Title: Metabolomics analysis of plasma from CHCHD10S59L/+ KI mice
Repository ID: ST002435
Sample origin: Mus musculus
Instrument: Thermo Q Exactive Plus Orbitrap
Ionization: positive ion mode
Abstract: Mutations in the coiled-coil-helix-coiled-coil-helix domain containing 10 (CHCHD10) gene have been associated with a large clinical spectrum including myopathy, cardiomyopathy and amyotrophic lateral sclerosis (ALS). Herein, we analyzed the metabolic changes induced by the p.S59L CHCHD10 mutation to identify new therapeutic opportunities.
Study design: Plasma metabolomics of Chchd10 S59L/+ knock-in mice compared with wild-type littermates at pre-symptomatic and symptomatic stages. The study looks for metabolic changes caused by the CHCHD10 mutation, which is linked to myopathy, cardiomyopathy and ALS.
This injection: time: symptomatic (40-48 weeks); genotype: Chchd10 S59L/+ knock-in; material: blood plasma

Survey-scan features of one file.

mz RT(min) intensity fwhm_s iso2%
128.062 2.47 5.7e5 8 -
207.026 2.47 5.6e5 4 -
226.045 2.47 5.0e5 4 -
174.957 2.47 4.1e5 6 -
125.001 2.47 3.5e5 5 -
223.995 2.48 7.0e5 8 -
528.344 2.48 3.7e5 5 -
98.513 2.48 3.4e5 4 -
340.395 2.48 3.2e5 5 -
154.991 2.48 2.9e5 6 -
389.102 2.48 2.9e5 6 -
294.004 2.49 1.7e6 9 -
85.029 2.49 1.3e6 7 -
224.120 2.49 1.3e6 2 -
275.994 2.49 5.2e5 9 -
271.202 2.49 5.1e5 15 -
207.089 2.49 4.4e5 2 -
486.824 2.49 4.2e5 22 -
61.041 2.49 1.5e6 1 -
163.060 2.49 5.1e5 7 -
373.107 2.49 3.4e5 7 -
414.047 2.50 5.2e5 8 -
140.992 2.50 3.0e5 9 -
127.039 2.50 6.2e5 6 -
154.967 2.50 3.8e5 9 -
423.432 2.50 3.0e5 7 -
401.020 2.50 3.0e5 4 -
406.012 2.50 3.0e5 3 -
61.041 2.50 1.8e6 2 -
83.061 2.50 1.6e6 39 -
262.979 2.50 1.0e6 4 -
224.175 2.50 4.7e5 5 -
151.116 2.51 7.3e5 2 -
410.052 2.51 4.2e5 5 -
174.059 2.51 4.0e5 2 -
145.050 2.51 1.3e6 8 -
219.027 2.52 7.7e5 4 -
300.291 2.52 3.2e5 6 -
180.033 2.52 2.2e6 5 -
271.166 2.52 5.6e5 5 -
